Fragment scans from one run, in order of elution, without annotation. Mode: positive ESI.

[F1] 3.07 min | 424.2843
417.2757 ... 999,
402.3586 ... 450,
327.2906 ... 191,
239.1462 ... 157,
345.2997 ... 115,
341.2407 ... 87,
417.3255 ... 75,
407.3368 ... 69,
269.2477 ... 51,
381.3004 ... 48,
402.2583 ... 37,
354.3464 ... 36,
382.2973 ... 34,
353.3204 ... 32

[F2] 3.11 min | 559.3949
149.0231 ... 999,
391.2835 ... 345,
367.2841 ... 201,
167.0332 ... 146,
279.1579 ... 103,
59.0617 ... 39

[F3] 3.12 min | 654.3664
637.3071 ... 999,
581.2453 ... 356,
525.1824 ... 73,
391.2839 ... 57,
559.3955 ... 47,
367.2818 ... 37,
149.0227 ... 29,
559.4323 ... 24,
559.3040 ... 22,
393.0863 ... 22

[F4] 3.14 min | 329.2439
301.1405 ... 999,
329.2415 ... 403,
302.1458 ... 355,
302.3043 ... 76

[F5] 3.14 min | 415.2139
301.1391 ... 999,
329.2437 ... 533,
302.1436 ... 264,
119.0848 ... 147,
415.2195 ... 102,
302.3055 ... 89,
329.2962 ... 87,
329.1511 ... 31

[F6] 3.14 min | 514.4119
443.2667 ... 999,
341.2358 ... 959,
327.2194 ... 595,
301.1393 ... 519,
329.2427 ... 401,
359.2474 ... 359,
302.1426 ... 252,
345.2309 ... 242,
514.4087 ... 208,
383.2527 ... 190,
415.2127 ... 149,
323.2227 ... 121,
415.2718 ... 96,
329.2895 ... 84

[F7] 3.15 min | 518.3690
341.2357 ... 999,
443.2672 ... 836,
327.2198 ... 659,
301.1427 ... 545,
159.0648 ... 457,
381.3018 ... 381,
329.2415 ... 359,
359.2483 ... 315,
518.3690 ... 288,
514.4090 ... 255,
443.3293 ... 247,
345.2304 ... 243,
302.1441 ... 219,
383.2751 ... 182

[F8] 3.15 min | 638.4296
602.3579 ... 999,
638.4255 ... 127,
219.1742 ... 113,
597.4020 ... 92,
59.0626 ... 55,
384.1910 ... 42,
166.0217 ... 24

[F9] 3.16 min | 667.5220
667.5193 ... 999,
602.3575 ... 674,
327.2209 ... 149,
638.4250 ... 136,
607.4977 ... 99,
341.2356 ... 69,
345.2313 ... 54,
597.4050 ... 52,
383.2459 ... 49,
309.2092 ... 41,
219.1752 ... 34,
638.3125 ... 28,
323.2233 ... 21,
384.1877 ... 19

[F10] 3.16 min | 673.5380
667.5217 ... 999,
329.2430 ... 752,
673.5344 ... 470,
602.3577 ... 420,
327.2214 ... 200,
367.2836 ... 137,
341.2360 ... 106,
607.4977 ... 92,
638.4327 ... 84,
345.2332 ... 78,
383.2498 ... 47,
389.2653 ... 40,
597.3979 ... 36,
359.2487 ... 33

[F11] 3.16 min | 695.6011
351.3091 ... 999,
329.2440 ... 798,
667.5211 ... 603,
673.5378 ... 443,
695.6005 ... 324,
602.3567 ... 227,
367.2830 ... 136,
327.2231 ... 67,
580.5404 ... 59,
389.2654 ... 46,
607.4969 ... 42,
341.2368 ... 32,
638.4285 ... 30,
59.0623 ... 24

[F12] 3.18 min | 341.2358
149.0226 ... 999,
205.0188 ... 104,
205.0849 ... 94,
313.1606 ... 71,
191.0686 ... 43,
209.0891 ... 39,
313.1343 ... 37,
59.0623 ... 36,
152.0609 ... 33,
313.2080 ... 26,
191.0751 ... 20

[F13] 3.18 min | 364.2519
329.2945 ... 999,
341.2368 ... 664,
347.3088 ... 656,
149.0237 ... 290,
359.2454 ... 243,
255.2599 ... 178,
323.2302 ... 169,
327.2859 ... 118,
313.1492 ... 100,
328.2828 ... 100,
341.0904 ... 99,
205.0846 ... 97,
253.2494 ... 80,
273.2715 ... 74

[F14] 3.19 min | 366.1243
329.2952 ... 999,
341.2374 ... 835,
347.3040 ... 826,
88.1117 ... 432,
359.2498 ... 355,
255.2601 ... 222,
149.0242 ... 174,
364.3427 ... 163,
323.2298 ... 127,
341.0950 ... 112,
364.2844 ... 95,
253.2538 ... 92,
313.1556 ... 77,
327.2851 ... 72

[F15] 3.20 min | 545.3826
545.3802 ... 999,
413.2658 ... 947,
369.2880 ... 180,
341.2361 ... 150,
383.2563 ... 147,
383.3253 ... 96,
301.1413 ... 68,
359.2469 ... 53,
413.3349 ... 21

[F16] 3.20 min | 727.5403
667.5173 ... 999,
618.3291 ... 923,
443.2661 ... 219,
545.3799 ... 114,
727.5410 ... 104,
327.2198 ... 73,
607.4955 ... 62,
383.2471 ... 55,
341.2346 ... 40,
413.2643 ... 34,
309.2094 ... 29,
345.2301 ... 24

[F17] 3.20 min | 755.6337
667.5206 ... 999,
618.3314 ... 388,
443.2662 ... 207,
327.2191 ... 154,
755.6289 ... 143,
727.5364 ... 77,
383.2511 ... 63,
341.2363 ... 61,
345.2328 ... 56,
607.5004 ... 54,
545.3845 ... 36,
59.0625 ... 27

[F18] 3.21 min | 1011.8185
667.5186 ... 999,
1011.8133 ... 753,
618.3309 ... 195,
727.5325 ... 137,
755.6276 ... 137,
443.2698 ... 85,
327.2207 ... 51,
383.2486 ... 36,
607.4999 ... 32,
345.2304 ... 25

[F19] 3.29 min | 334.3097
317.3004 ... 999,
334.3113 ... 994,
317.1931 ... 95,
299.1820 ... 68,
299.2695 ... 52,
135.1165 ... 50,
57.0725 ... 35,
133.1010 ... 33,
149.1315 ... 33,
119.0859 ... 31,
257.2302 ... 28,
299.2241 ... 28,
121.1022 ... 25,
289.2947 ... 25

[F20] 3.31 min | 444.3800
59.0621 ... 999,
444.3809 ... 545,
317.1115 ... 475,
317.1986 ... 170,
317.1752 ... 85,
427.3702 ... 85,
317.3018 ... 73,
342.2540 ... 73,
292.9864 ... 64,
426.3795 ... 62,
300.2419 ... 52,
203.1293 ... 51,
427.3355 ... 48,
395.2979 ... 44

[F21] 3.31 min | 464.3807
464.3834 ... 999,
444.3851 ... 624,
317.1189 ... 373,
74.0964 ... 299,
342.2415 ... 273,
444.3623 ... 212,
444.2645 ... 156,
317.1968 ... 148,
317.2851 ... 110,
125.0012 ... 108,
402.2626 ... 98,
444.3055 ... 87,
341.2352 ... 76,
427.3424 ... 74

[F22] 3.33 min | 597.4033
219.1738 ... 999,
597.4008 ... 431,
540.4294 ... 307,
523.3998 ... 221,
271.1168 ... 101,
191.1074 ... 72,
464.3854 ... 65,
580.3765 ... 46,
253.1069 ... 43,
444.3817 ... 33,
165.0909 ... 29,
211.0966 ... 21,
235.0966 ... 20

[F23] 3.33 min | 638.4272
219.1731 ... 999,
597.4035 ... 724,
582.2828 ... 409,
540.4257 ... 207,
354.1917 ... 150,
353.1884 ... 132,
523.3996 ... 127,
597.3227 ... 109,
526.2188 ... 79,
165.0318 ... 58,
580.3780 ... 58,
581.2764 ... 53,
271.1176 ... 43,
464.3842 ... 41

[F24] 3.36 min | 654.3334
637.3188 ... 999,
654.3412 ... 318,
581.2738 ... 101,
353.1884 ... 37,
525.1961 ... 34,
393.0873 ... 23

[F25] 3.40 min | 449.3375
59.0628 ... 999,
413.2668 ... 764,
449.3395 ... 361,
429.2427 ... 89,
301.1410 ... 45,
436.3453 ... 37,
371.3217 ... 32,
284.2904 ... 27,
419.3751 ... 21

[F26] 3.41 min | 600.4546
413.2662 ... 999,
449.3398 ... 659,
600.4588 ... 238,
177.0922 ... 113,
429.2429 ... 101,
436.3363 ... 63,
301.1398 ... 59,
327.1893 ... 34,
284.2932 ... 29,
449.2083 ... 29,
453.3546 ... 27,
395.1333 ... 24,
429.3555 ... 23,
371.3169 ... 22

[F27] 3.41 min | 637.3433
413.2672 ... 999,
449.3380 ... 598,
600.4494 ... 448,
429.2424 ... 138,
177.0902 ... 135,
581.2706 ... 102,
301.1400 ... 74,
371.3107 ... 65,
453.3699 ... 55,
436.3375 ... 50,
581.2457 ... 44,
353.1879 ... 40,
583.4060 ... 32,
525.2155 ... 32

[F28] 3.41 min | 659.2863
637.3195 ... 999,
413.2682 ... 293,
449.3420 ... 178,
600.4508 ... 152,
581.2740 ... 93,
353.1919 ... 35,
393.0883 ... 26,
177.0913 ... 26,
581.2303 ... 25,
637.5161 ... 23,
429.2567 ... 23,
429.2352 ... 22,
453.3657 ... 22,
637.4572 ... 21

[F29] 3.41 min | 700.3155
659.2927 ... 999,
637.3184 ... 465,
413.2675 ... 121,
449.3416 ... 90,
581.2726 ... 64,
600.4420 ... 49,
600.4708 ... 23

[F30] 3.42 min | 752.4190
659.2900 ... 999,
637.3168 ... 226,
738.4597 ... 142,
637.3629 ... 49,
413.2609 ... 45,
600.4468 ... 40,
449.3377 ... 35,
413.2775 ... 34,
700.3288 ... 28,
677.3105 ... 26,
738.4003 ... 22,
717.3544 ... 20

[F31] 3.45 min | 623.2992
478.3892 ... 999,
425.3246 ... 851,
623.3019 ... 529,
391.2872 ... 433,
59.0629 ... 304,
385.3337 ... 272,
149.0248 ... 184,
419.2363 ... 151,
475.3112 ... 128,
492.4243 ... 105,
492.3412 ... 86,
251.0505 ... 84,
492.4032 ... 80,
403.4001 ... 74

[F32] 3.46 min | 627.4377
478.3853 ... 999,
623.3032 ... 928,
425.3219 ... 769,
391.2874 ... 537,
627.4370 ... 349,
492.4077 ... 258,
385.3303 ... 194,
59.0618 ... 190,
623.4374 ... 187,
475.3130 ... 150,
623.3721 ... 128,
492.3222 ... 114,
363.1645 ... 111,
475.2856 ... 107

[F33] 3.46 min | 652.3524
623.2993 ... 999,
478.3989 ... 671,
627.4315 ... 456,
425.3337 ... 406,
391.2857 ... 384,
425.3148 ... 281,
478.3761 ... 273,
627.5012 ... 265,
623.3438 ... 186,
385.3243 ... 186,
623.4606 ... 176,
492.3968 ... 154,
88.1138 ... 154,
475.3025 ... 143

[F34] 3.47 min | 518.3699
416.3623 ... 999,
159.0662 ... 968,
381.3018 ... 519,
416.2816 ... 240,
174.1465 ... 206,
416.2670 ... 185,
441.3336 ... 181,
156.1432 ... 166,
441.3018 ... 164,
399.3464 ... 156,
175.0131 ... 124,
283.2669 ... 105,
483.3703 ... 103,
399.3269 ... 94

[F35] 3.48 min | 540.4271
540.4314 ... 999,
523.4011 ... 682,
191.1064 ... 485,
253.1064 ... 428,
524.4549 ... 410,
381.3004 ... 367,
271.1202 ... 335,
165.0903 ... 284,
507.4326 ... 246,
235.0955 ... 190,
416.3756 ... 164,
518.3728 ... 160,
159.0652 ... 159,
211.0944 ... 136

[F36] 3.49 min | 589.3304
589.3298 ... 999,
301.1400 ... 752,
59.0624 ... 338,
540.4335 ... 172,
523.4011 ... 101,
579.2970 ... 64,
271.1163 ... 46,
579.3994 ... 35,
524.4488 ... 22,
524.4725 ... 21,
579.3411 ... 20,
579.5480 ... 20,
191.1087 ... 20,
507.4173 ... 19

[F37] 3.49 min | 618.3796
589.3255 ... 999,
301.1420 ... 255,
618.3799 ... 151,
540.4257 ... 55,
579.2957 ... 49,
88.1136 ... 48,
523.4039 ... 22,
507.4317 ... 21

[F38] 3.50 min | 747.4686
589.3289 ... 999,
618.3788 ... 449,
301.1404 ... 262,
618.3242 ... 165,
540.4381 ... 80,
674.3798 ... 72,
506.1921 ... 64,
747.4639 ... 63,
523.3992 ... 39,
562.2582 ... 36,
618.4722 ... 33,
524.4518 ... 31,
455.3437 ... 30,
579.3096 ... 30

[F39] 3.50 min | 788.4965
589.3276 ... 999,
618.3810 ... 369,
618.3258 ... 288,
788.4929 ... 275,
301.1403 ... 207,
747.4751 ... 186,
747.5713 ... 129,
747.5135 ... 91,
540.4319 ... 82,
562.2692 ... 66,
674.3696 ... 61,
506.2021 ... 60,
674.4074 ... 48,
730.4396 ... 40

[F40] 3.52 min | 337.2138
59.0626 ... 999,
149.0225 ... 153,
337.2159 ... 125,
313.1505 ... 72,
205.0845 ... 57

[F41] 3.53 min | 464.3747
337.2170 ... 999,
74.0974 ... 761,
165.0900 ... 251,
149.0217 ... 214,
205.0834 ... 204,
313.1583 ... 182,
429.0878 ... 140,
337.2589 ... 139,
447.2947 ... 105,
279.0849 ... 100,
337.1059 ... 98,
337.3078 ... 96,
313.2511 ... 74,
279.1046 ... 73

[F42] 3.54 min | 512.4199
512.4154 ... 999,
464.3769 ... 991,
327.2010 ... 491,
337.2121 ... 412,
429.0926 ... 239,
313.1459 ... 203,
133.0850 ... 169,
359.0326 ... 160,
464.3368 ... 152,
165.0901 ... 147,
464.2688 ... 113,
464.2353 ... 108,
337.1552 ... 100,
221.1335 ... 96

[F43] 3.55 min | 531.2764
531.2743 ... 999,
119.0857 ... 774,
512.4160 ... 522,
133.0656 ... 282,
464.3758 ... 224,
327.2042 ... 155,
512.3433 ... 142,
337.2148 ... 104,
411.1804 ... 69,
495.4003 ... 61,
263.1266 ... 58,
397.1935 ... 55,
307.1203 ... 53,
243.0986 ... 47

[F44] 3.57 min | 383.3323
383.3376 ... 999,
298.3102 ... 945,
109.1023 ... 394,
366.2650 ... 311,
310.3119 ... 282,
301.1383 ... 243,
127.1131 ... 97,
366.3426 ... 86,
67.0568 ... 79,
332.2895 ... 73,
279.0986 ... 62,
293.2787 ... 51,
239.2371 ... 50,
365.3474 ... 45

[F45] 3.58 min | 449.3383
59.0627 ... 999,
449.3384 ... 292,
383.3453 ... 237,
298.3116 ... 72,
365.3411 ... 60,
419.3759 ... 51,
436.3405 ... 34,
301.1413 ... 34,
310.3111 ... 20

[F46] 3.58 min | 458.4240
449.3402 ... 999,
383.3421 ... 513,
365.3484 ... 165,
298.3174 ... 121,
419.3812 ... 103,
301.1447 ... 81,
401.2093 ... 63,
401.3521 ... 63,
366.2646 ... 50,
342.2419 ... 46,
423.3829 ... 45,
436.3475 ... 42,
310.3078 ... 42,
449.2317 ... 39

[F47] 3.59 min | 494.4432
449.3360 ... 999,
383.3498 ... 343,
365.3419 ... 175,
298.3140 ... 145,
383.3230 ... 115,
436.3481 ... 104,
458.3426 ... 82,
301.1412 ... 78,
419.3747 ... 73,
310.3080 ... 70,
366.2695 ... 64,
401.3467 ... 64,
494.4503 ... 62,
458.2149 ... 58

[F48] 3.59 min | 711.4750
449.3410 ... 999,
59.0630 ... 618,
219.1741 ... 420,
383.3427 ... 400,
711.4787 ... 233,
414.2754 ... 141,
494.4434 ... 136,
365.3427 ... 110,
458.2882 ... 88,
391.3428 ... 88,
436.3424 ... 72,
301.1424 ... 61,
458.3554 ... 59,
494.3454 ... 59

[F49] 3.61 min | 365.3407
149.0233 ... 999,
341.3059 ... 813,
341.0940 ... 308,
261.1285 ... 242,
109.1026 ... 111,
151.1452 ... 98,
67.0572 ... 77,
247.0507 ... 62,
341.1471 ... 61,
95.0944 ... 58,
341.2270 ... 55,
59.0644 ... 53,
239.2441 ... 51,
341.1637 ... 49

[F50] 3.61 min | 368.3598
365.3287 ... 999,
341.3051 ... 646,
149.0245 ... 419,
341.1025 ... 206,
365.1262 ... 154,
365.2699 ... 151,
88.1124 ... 139,
351.2403 ... 129,
365.3660 ... 113,
320.2979 ... 108,
101.0627 ... 94,
365.2216 ... 88,
261.1110 ... 82,
59.0629 ... 80

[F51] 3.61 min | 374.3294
365.3262 ... 999,
213.1833 ... 294,
341.3042 ... 275,
149.0219 ... 226,
341.0941 ... 214,
368.2602 ... 203,
357.3002 ... 190,
261.1166 ... 150,
341.3177 ... 145,
343.2830 ... 144,
325.3105 ... 124,
351.2351 ... 108,
365.2619 ... 86,
368.1663 ... 76

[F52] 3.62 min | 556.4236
413.2683 ... 999,
423.3451 ... 296,
301.1434 ... 56,
365.3261 ... 24,
371.2264 ... 23,
177.0928 ... 21

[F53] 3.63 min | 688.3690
653.2849 ... 999,
597.2228 ... 310,
670.3130 ... 159,
541.1586 ... 127,
688.3727 ... 28

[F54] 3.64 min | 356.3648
59.0625 ... 999,
324.3252 ... 362,
149.0226 ... 183,
324.2383 ... 177,
242.2506 ... 111,
339.3354 ... 99,
203.1310 ... 89,
249.1830 ... 85,
161.0982 ... 80,
289.2091 ... 76,
344.8029 ... 66,
339.2692 ... 66,
324.2617 ... 64,
307.2160 ... 63

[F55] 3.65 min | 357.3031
324.3170 ... 999,
59.0623 ... 781,
298.3070 ... 639,
289.2043 ... 489,
339.3259 ... 454,
340.3229 ... 379,
282.1823 ... 345,
249.1827 ... 324,
324.1924 ... 296,
324.2375 ... 222,
176.1188 ... 218,
147.1177 ... 199,
88.1151 ... 193,
241.1212 ... 191

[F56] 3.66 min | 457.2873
149.0227 ... 999,
391.2831 ... 395,
429.2399 ... 239,
457.2905 ... 131,
279.1584 ... 111,
167.0340 ... 58,
429.3163 ... 53,
341.2383 ... 53,
401.2117 ... 37,
381.2787 ... 25,
429.3525 ... 25,
401.2274 ... 24,
381.2940 ... 23,
209.0770 ... 22

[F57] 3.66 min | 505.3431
149.0215 ... 999,
391.2811 ... 725,
429.2419 ... 498,
457.2883 ... 437,
505.3388 ... 379,
59.0629 ... 323,
341.2342 ... 311,
401.2160 ... 190,
401.2289 ... 170,
457.2684 ... 165,
391.3087 ... 145,
359.2462 ... 144,
355.2497 ... 117,
457.3304 ... 113

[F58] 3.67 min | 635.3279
635.3198 ... 999,
579.2631 ... 215,
457.2886 ... 184,
391.2775 ... 180,
149.0232 ... 137,
429.2420 ... 136,
505.3382 ... 131,
523.1976 ... 113,
401.2180 ... 76,
341.2421 ... 65,
219.1752 ... 60,
467.1386 ... 56,
163.1095 ... 45,
505.4229 ... 41

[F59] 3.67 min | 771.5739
635.3270 ... 999,
413.2650 ... 497,
579.2640 ... 241,
523.2028 ... 167,
505.3395 ... 147,
391.2853 ... 125,
457.2886 ... 108,
467.1304 ... 93,
429.2387 ... 90,
771.5746 ... 85,
635.4509 ... 84,
219.1749 ... 71,
341.2403 ... 45,
163.1108 ... 39

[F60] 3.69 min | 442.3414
312.3259 ... 999,
325.3112 ... 215,
325.2628 ... 212,
59.0550 ... 194,
425.3109 ... 184,
256.2602 ... 161,
325.1615 ... 123,
57.0746 ... 86,
425.3892 ... 78,
312.3685 ... 74,
325.3412 ... 68,
401.2567 ... 61,
325.2961 ... 48,
241.1095 ... 47

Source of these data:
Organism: Mus musculus
Genotype: wild type
Time: 1 year old
Material: retinal tissue
Study: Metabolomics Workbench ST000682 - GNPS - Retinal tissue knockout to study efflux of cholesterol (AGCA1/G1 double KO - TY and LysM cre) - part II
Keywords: Metabolomics Workbench, ST000682, MS analysis
